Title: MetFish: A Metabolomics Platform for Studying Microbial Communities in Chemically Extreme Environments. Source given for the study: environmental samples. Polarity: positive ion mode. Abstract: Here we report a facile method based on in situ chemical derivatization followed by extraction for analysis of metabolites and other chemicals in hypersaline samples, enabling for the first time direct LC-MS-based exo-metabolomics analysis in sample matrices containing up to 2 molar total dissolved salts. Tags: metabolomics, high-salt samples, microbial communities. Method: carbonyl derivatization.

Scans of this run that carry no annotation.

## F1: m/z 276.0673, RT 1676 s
143.0602 4
144.0807 4
157.0758 7
158.0964 7
159.0916 11
168.0807 4
169.0759 14
170.0837 28
183.0917 18
185.1072 100

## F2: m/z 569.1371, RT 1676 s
130.0652 15
160.0757 4
173.1073 38
183.0915 9
185.1071 6
186.0770 4
186.0931 4
201.1022 100
202.1050 5
237.0686 4
276.0675 7

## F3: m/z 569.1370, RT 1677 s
130.0651 17
132.0808 4
160.0757 4
173.1073 36
183.0915 8
185.1073 6
186.0774 4
186.0926 4
201.1021 100
202.1053 5
237.0683 4
276.0662 5

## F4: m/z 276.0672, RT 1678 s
143.0603 4
144.0807 5
157.0758 7
158.0963 7
159.0915 10
168.0807 4
169.0759 14
170.0837 28
183.0917 21
185.1071 100

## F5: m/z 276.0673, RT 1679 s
143.0603 4
144.0807 5
157.0762 8
158.0963 7
159.0915 11
168.0806 4
169.0759 14
170.0837 29
183.0917 20
185.1072 100

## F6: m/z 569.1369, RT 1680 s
130.0652 13
158.0965 3
160.0756 4
173.1073 34
183.0913 8
185.1077 7
186.0771 5
186.0933 4
201.1022 100
202.1055 5
237.0689 5
276.0675 5

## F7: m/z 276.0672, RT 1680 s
143.0603 4
144.0807 5
157.0762 7
158.0963 6
159.0915 10
168.0806 3
169.0759 15
170.0837 29
183.0917 13
185.1071 100

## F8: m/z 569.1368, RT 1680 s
130.0653 15
160.0756 4
173.1074 37
183.0919 8
185.1074 7
186.0765 3
186.0929 5
201.1022 100
202.1055 6
237.0693 3
276.0666 5

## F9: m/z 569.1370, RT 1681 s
130.0652 16
160.0752 4
173.1073 35
183.0916 6
185.1073 7
186.0932 4
201.1022 100
202.1051 6
237.0692 4

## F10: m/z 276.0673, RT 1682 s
143.0603 4
144.0808 5
157.0763 7
158.0964 6
159.0916 10
168.0807 3
169.0759 13
170.0838 26
183.0917 16
185.1072 100

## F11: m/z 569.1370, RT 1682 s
130.0650 14
160.0757 5
173.1073 35
183.0915 8
185.1076 7
186.0770 3
186.0927 5
201.1021 100
202.1048 5
237.0687 4
276.0668 5

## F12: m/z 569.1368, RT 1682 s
130.0653 16
160.0755 4
173.1073 36
183.0919 8
185.1072 6
186.0774 4
186.0928 4
201.1022 100
202.1053 5
237.0692 4
276.0675 4

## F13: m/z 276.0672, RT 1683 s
143.0603 4
144.0807 5
157.0759 8
158.0963 7
159.0916 11
168.0807 4
169.0759 14
170.0837 29
183.0917 19
185.1072 100

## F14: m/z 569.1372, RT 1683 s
130.0651 16
160.0751 3
173.1073 36
183.0918 10
185.1075 8
186.0767 4
186.0927 6
201.1022 100
202.1056 5
237.0681 3
276.0672 5

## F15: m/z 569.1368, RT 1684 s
130.0653 13
132.0809 3
160.0759 4
173.1073 35
183.0915 7
185.1072 6
186.0766 3
186.0929 4
201.1021 100
202.1054 6
237.0690 4
276.0676 4

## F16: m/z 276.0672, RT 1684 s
143.0603 4
144.0807 5
157.0760 7
158.0963 6
159.0915 10
168.0806 4
169.0759 13
170.0837 27
183.0917 15
185.1071 100

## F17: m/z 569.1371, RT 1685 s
130.0652 15
160.0756 3
173.1073 36
183.0915 7
185.1072 6
186.0772 4
186.0935 4
201.1021 100
202.1050 5
237.0695 4
276.0671 6

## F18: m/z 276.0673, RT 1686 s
143.0603 4
144.0807 4
157.0762 7
158.0963 7
159.0916 10
168.0806 3
169.0759 13
170.0837 28
183.0918 14
185.1072 100

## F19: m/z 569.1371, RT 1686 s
130.0652 15
160.0761 4
173.1074 35
174.0918 3
183.0917 9
185.1074 7
186.0761 3
186.0930 5
201.1022 100
202.1053 5
237.0690 3
276.0674 5

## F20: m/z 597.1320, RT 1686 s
130.0654 14
173.1071 42
183.0919 26
185.1071 14
186.0917 23
190.0855 13
201.1021 100
214.0862 22
237.0688 11
306.1016 17
307.1100 14
308.1221 15
322.1338 11
352.1818 13

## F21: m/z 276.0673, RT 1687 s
143.0603 4
144.0807 5
157.0760 7
158.0963 7
159.0916 10
168.0807 3
169.0759 14
170.0837 29
183.0917 15
185.1072 100

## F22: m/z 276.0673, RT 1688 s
143.0606 4
144.0807 4
157.0762 7
158.0963 6
159.0915 10
168.0805 3
169.0759 13
170.0837 28
183.0917 11
185.1071 100

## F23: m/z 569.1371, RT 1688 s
130.0652 15
160.0757 4
173.1073 36
183.0918 9
185.1072 6
186.0929 4
201.1021 100
202.1053 5
237.0682 4
276.0670 6

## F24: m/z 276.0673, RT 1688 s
143.0607 4
144.0807 5
157.0762 7
158.0963 7
159.0916 11
168.0807 3
169.0759 14
170.0837 29
183.0917 13
185.1071 100

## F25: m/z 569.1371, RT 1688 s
130.0652 14
160.0756 4
173.1072 37
183.0914 8
185.1073 7
186.0768 4
186.0926 5
201.1021 100
202.1054 5
237.0691 3
276.0661 3

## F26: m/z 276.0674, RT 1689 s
143.0603 4
144.0807 5
157.0759 7
158.0963 7
159.0915 11
168.0807 3
169.0759 14
170.0837 31
183.0916 13
185.1071 100

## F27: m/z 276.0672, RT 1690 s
143.0607 3
144.0807 5
157.0762 7
158.0963 7
159.0915 10
168.0807 3
169.0759 13
170.0837 29
183.0917 11
185.1071 100

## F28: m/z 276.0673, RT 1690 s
143.0607 3
144.0807 5
157.0762 7
158.0963 7
159.0916 11
168.0807 3
169.0759 13
170.0837 29
183.0917 10
185.1071 100

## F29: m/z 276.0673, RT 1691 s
143.0607 4
144.0807 4
157.0762 7
158.0963 7
159.0916 10
168.0807 3
169.0759 13
170.0837 29
183.0917 8
185.1071 100

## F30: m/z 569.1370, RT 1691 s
130.0651 14
160.0755 5
173.1073 37
183.0916 10
185.1074 6
186.0767 5
186.0933 6
201.1021 100
202.1053 6
237.0688 4
276.0671 7

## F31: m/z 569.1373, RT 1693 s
130.0654 15
132.0810 3
160.0755 4
173.1074 37
183.0918 7
185.1072 9
186.0775 3
186.0935 4
201.1022 100
202.1052 5
237.0691 4
276.0674 4

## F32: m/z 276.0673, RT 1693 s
143.0607 3
144.0807 5
157.0762 7
158.0963 6
159.0915 11
169.0759 14
170.0837 30
183.0917 9
185.1071 100

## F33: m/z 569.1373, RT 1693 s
130.0652 14
160.0760 4
173.1074 37
183.0914 9
185.1074 7
186.0771 4
186.0928 5
201.1022 100
202.1056 5
237.0686 3
276.0678 5

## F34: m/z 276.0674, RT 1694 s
143.0607 3
144.0807 5
157.0762 7
158.0963 7
159.0915 10
168.0807 3
169.0759 13
170.0837 29
183.0917 10
185.1071 100

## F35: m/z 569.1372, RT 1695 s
130.0652 16
160.0755 5
173.1073 35
183.0916 12
185.1068 6
201.1022 100
202.1052 5
237.0689 3
276.0679 6

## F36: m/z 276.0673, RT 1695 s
143.0606 4
144.0807 5
157.0762 7
158.0963 7
159.0915 11
168.0807 3
169.0759 13
170.0837 29
183.0917 9
185.1071 100

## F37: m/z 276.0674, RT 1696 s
143.0605 3
144.0807 5
157.0761 8
158.0963 7
159.0915 11
168.0806 3
169.0759 14
170.0836 30
183.0916 9
185.1071 100

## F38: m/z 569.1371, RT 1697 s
130.0652 12
144.0807 4
160.0756 5
173.1073 37
174.0914 3
183.0917 12
185.1073 9
186.0781 3
186.0927 5
201.1022 100
202.1057 6
237.0690 4
276.0669 8

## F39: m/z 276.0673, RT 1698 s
143.0606 4
144.0807 5
157.0762 7
158.0963 7
159.0915 11
168.0806 3
169.0759 14
170.0837 31
183.0916 10
185.1071 100

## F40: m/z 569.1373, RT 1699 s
130.0652 13
160.0759 4
173.1073 34
183.0917 12
185.1072 7
186.0765 3
186.0931 4
201.1022 100
202.1054 6
237.0686 3
276.0669 8

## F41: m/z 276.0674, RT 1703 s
143.0604 3
144.0807 5
157.0762 7
158.0963 7
159.0915 11
168.0807 3
169.0759 13
170.0837 30
183.0917 7
185.1071 100

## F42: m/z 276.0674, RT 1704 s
143.0606 3
144.0807 5
157.0761 7
158.0963 7
159.0915 11
168.0806 3
169.0759 13
170.0836 30
183.0916 6
185.1071 100

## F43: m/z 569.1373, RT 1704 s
130.0652 15
158.0839 3
160.0754 4
173.1073 36
183.0918 10
185.1077 7
186.0926 4
201.1022 100
202.1055 7
237.0694 3
276.0676 7

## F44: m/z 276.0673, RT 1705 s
143.0603 4
144.0806 5
157.0761 8
158.0963 7
159.0915 11
168.0806 3
169.0758 13
170.0836 31
183.0916 5
185.1070 100

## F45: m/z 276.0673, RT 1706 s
143.0603 3
144.0806 4
157.0761 7
158.0962 7
159.0915 11
168.0806 3
169.0758 13
170.0836 30
183.0916 5
185.1070 100

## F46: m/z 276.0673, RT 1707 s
143.0604 3
144.0807 4
157.0761 7
158.0963 6
159.0915 10
168.0806 3
169.0759 12
170.0837 28
183.0916 4
185.1071 100

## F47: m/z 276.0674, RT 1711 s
143.0604 4
144.0806 5
157.0760 8
158.0962 7
159.0914 12
168.0806 3
169.0758 13
170.0836 31
183.0915 4
185.1069 100

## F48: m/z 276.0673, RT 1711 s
143.0604 3
144.0806 5
157.0761 7
158.0962 7
159.0914 11
168.0806 3
169.0758 13
170.0836 31
183.0915 4
185.1069 100

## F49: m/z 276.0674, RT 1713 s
143.0602 3
144.0806 5
157.0761 8
158.0962 7
159.0914 12
168.0805 3
169.0758 13
170.0835 31
183.0915 4
185.1068 100

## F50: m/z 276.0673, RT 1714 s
143.0603 4
144.0806 5
157.0761 8
158.0962 7
159.0914 12
168.0806 3
169.0758 13
170.0836 31
183.0915 4
185.1069 100

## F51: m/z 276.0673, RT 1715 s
143.0603 3
144.0806 5
157.0761 7
158.0962 7
159.0914 11
168.0806 3
169.0758 13
170.0835 30
183.0915 4
185.1069 100

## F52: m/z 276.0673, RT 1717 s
143.0603 3
144.0806 5
157.0760 8
158.0962 7
159.0914 12
168.0805 3
169.0758 13
170.0836 31
183.0914 3
185.1069 100

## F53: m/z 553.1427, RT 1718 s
157.0761 4
158.0965 5
159.0917 8
169.0756 6
170.0835 18
170.0967 15
171.1041 8
174.0912 4
185.1073 100
186.0912 6
186.1106 5
234.0618 5
236.0733 8
274.0893 7

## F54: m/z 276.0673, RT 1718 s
143.0603 3
144.0806 5
157.0760 8
158.0962 7
159.0914 11
168.0806 3
169.0758 13
170.0835 31
183.0914 3
185.1069 100

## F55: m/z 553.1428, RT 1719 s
157.0764 4
159.0915 6
169.0755 6
170.0834 15
170.0965 16
171.1039 11
174.0912 7
185.1073 100
186.0912 8
186.1106 5
234.0601 8
235.0672 4
236.0741 8
274.0889 9

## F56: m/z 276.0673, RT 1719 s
143.0603 4
144.0806 5
157.0760 8
158.0962 7
159.0914 11
168.0805 3
169.0758 13
170.0835 31
183.0914 4
185.1068 100

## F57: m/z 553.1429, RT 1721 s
170.0834 12
170.0964 34
171.1042 22
174.0911 13
185.1073 100
186.0913 15
186.1107 6
218.0636 6
234.0600 16
235.0657 10
236.0737 19
274.0895 25
277.0746 8
318.1269 7

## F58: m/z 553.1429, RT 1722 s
170.0832 12
170.0961 41
171.1040 27
174.0914 18
185.1072 100
186.0908 19
218.0628 7
234.0597 21
235.0657 12
236.0736 24
274.0891 31
277.0755 6
288.1050 7
318.1263 8

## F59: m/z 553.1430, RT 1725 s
170.0833 10
170.0964 38
171.1041 23
174.0913 14
185.1073 100
186.0912 17
186.1107 6
234.0597 21
235.0659 12
236.0738 22
274.0896 29
277.0754 8
288.1056 8
318.1269 9

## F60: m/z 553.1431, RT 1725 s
170.0833 13
170.0960 57
171.1040 37
174.0911 22
185.1072 100
186.0908 27
218.0632 9
234.0591 30
235.0662 16
236.0738 31
274.0892 46
277.0751 7
288.1056 9
318.1267 12

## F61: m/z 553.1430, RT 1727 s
170.0835 13
170.0963 87
171.1041 60
174.0913 37
185.1073 100
186.0914 47
218.0634 16
224.1436 11
234.0587 51
235.0658 27
236.0737 49
274.0894 68
288.1050 18
318.1269 21

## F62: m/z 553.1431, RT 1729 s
170.0963 100
171.1041 63
174.0913 39
185.1073 98
186.0914 35
218.0634 16
224.1427 10
234.0587 48
235.0659 27
236.0738 55
237.1383 9
274.0894 67
288.1046 15
318.1268 20

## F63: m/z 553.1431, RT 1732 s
170.0834 12
170.0963 75
171.1041 48
174.0912 28
185.1072 100
186.0913 29
218.0634 14
234.0587 42
235.0657 23
236.0737 42
260.0738 11
274.0893 59
288.1051 12
318.1264 15

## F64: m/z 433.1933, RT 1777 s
171.1044 3
183.1042 6
184.1120 40
198.1277 87
199.1354 100
200.1386 4
221.0508 3
236.0738 41
433.1950 6

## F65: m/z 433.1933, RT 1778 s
171.1041 3
183.1043 7
184.1121 44
185.1150 3
198.1277 100
199.1355 100
200.1391 8
221.0498 3
236.0739 43
237.0764 4
433.1930 4

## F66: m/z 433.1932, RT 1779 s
171.1039 3
183.1042 5
184.1120 42
198.1277 100
199.1355 100
200.1392 6
221.0503 4
236.0739 46
433.1945 6

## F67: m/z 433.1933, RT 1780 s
171.1046 3
183.1040 6
184.1121 43
198.1277 95
199.1355 100
200.1391 5
221.0504 4
236.0738 45
433.1951 5

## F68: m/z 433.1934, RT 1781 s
183.1041 5
184.1121 43
198.1277 95
199.1355 100
200.1388 5
221.0506 4
236.0739 46
433.1937 6

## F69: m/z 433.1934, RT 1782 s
183.1041 5
184.1121 45
198.1277 96
199.1355 100
200.1387 6
221.0510 3
236.0739 45
433.1949 6

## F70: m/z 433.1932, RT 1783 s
183.1041 5
184.1120 43
185.1159 4
198.1277 97
199.1355 100
200.1386 5
221.0497 4
236.0739 44
433.1942 6

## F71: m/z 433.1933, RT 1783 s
183.1046 6
184.1121 45
185.1153 3
198.1277 98
199.1355 100
200.1386 5
221.0499 4
236.0739 48
433.1944 6

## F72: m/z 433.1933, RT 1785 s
183.1049 5
184.1121 44
185.1152 3
198.1277 100
199.1354 100
200.1390 7
221.0503 4
236.0739 45
433.1955 6

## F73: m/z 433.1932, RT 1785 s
183.1042 6
184.1120 44
198.1277 94
199.1355 100
200.1385 5
221.0506 4
236.0738 42
433.1921 5

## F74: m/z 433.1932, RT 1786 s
183.1045 5
184.1121 41
198.1277 95
199.1355 100
200.1389 6
221.0502 4
236.0739 42
433.1957 4

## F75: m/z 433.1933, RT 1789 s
171.1042 3
183.1040 6
184.1121 46
198.1277 93
199.1354 100
200.1390 6
221.0503 4
236.0739 42
433.1930 4

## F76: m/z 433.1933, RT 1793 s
171.1040 4
183.1042 7
184.1120 51
185.1151 4
198.1277 99
199.1354 100
200.1387 6
221.0506 5
236.0738 43
433.1947 5

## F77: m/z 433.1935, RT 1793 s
171.1043 3
183.1044 6
184.1121 51
185.1155 3
198.1277 91
199.1355 100
200.1391 5
221.0508 5
236.0739 40
237.0767 3
433.1939 4

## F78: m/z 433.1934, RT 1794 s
171.1038 3
183.1041 7
184.1121 51
198.1277 94
199.1354 100
200.1387 8
221.0503 5
236.0739 42
433.1937 5

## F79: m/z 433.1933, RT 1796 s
183.1043 6
184.1121 52
185.1155 4
198.1278 96
199.1355 100
200.1387 6
221.0509 4
236.0739 40
433.1945 5

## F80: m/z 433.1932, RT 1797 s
171.1041 4
183.1043 7
184.1121 51
198.1277 93
199.1355 100
200.1388 7
221.0505 5
236.0739 40
433.1949 4

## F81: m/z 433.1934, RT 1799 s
171.1047 3
183.1042 7
184.1120 53
185.1146 3
198.1277 98
199.1353 100
200.1386 9
221.0500 5
236.0739 43
237.0770 3
433.1947 4

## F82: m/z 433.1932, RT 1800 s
183.1041 8
184.1121 50
198.1277 96
199.1355 100
200.1387 5
221.0505 5
236.0740 41
433.1952 5

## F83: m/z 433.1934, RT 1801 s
171.1036 4
183.1042 7
184.1120 51
198.1277 97
199.1354 100
200.1386 6
221.0505 4
236.0739 41
433.1941 5

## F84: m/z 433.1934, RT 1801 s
171.1043 3
183.1041 7
184.1121 49
198.1277 96
199.1355 100
200.1389 5
221.0507 5
236.0738 44
433.1961 4

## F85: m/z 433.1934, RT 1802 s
171.1041 3
183.1045 6
184.1120 47
198.1277 94
199.1354 100
200.1385 6
221.0506 5
236.0739 41
433.1954 4

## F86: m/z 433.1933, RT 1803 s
171.1040 4
183.1043 7
184.1120 52
198.1277 93
199.1355 100
200.1387 6
221.0503 5
236.0738 43
433.1956 5

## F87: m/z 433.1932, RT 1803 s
183.1040 7
184.1120 47
198.1277 91
199.1354 100
200.1387 6
221.0509 4
236.0739 43
237.0763 3
433.1951 4

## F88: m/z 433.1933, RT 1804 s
171.1039 4
183.1043 7
184.1120 46
198.1277 89
199.1355 100
200.1386 5
221.0504 5
236.0739 37
433.1932 5

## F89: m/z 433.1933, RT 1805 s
183.1039 9
184.1121 54
198.1277 100
199.1355 100
200.1389 6
221.0501 6
236.0738 42
433.1931 4

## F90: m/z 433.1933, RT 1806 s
171.1038 4
183.1042 7
184.1121 47
198.1277 97
199.1354 100
200.1384 5
221.0505 4
236.0738 39
433.1955 4

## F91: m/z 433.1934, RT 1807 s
183.1040 6
184.1121 47
198.1277 95
199.1355 100
200.1394 5
221.0506 5
236.0739 43
433.1948 6
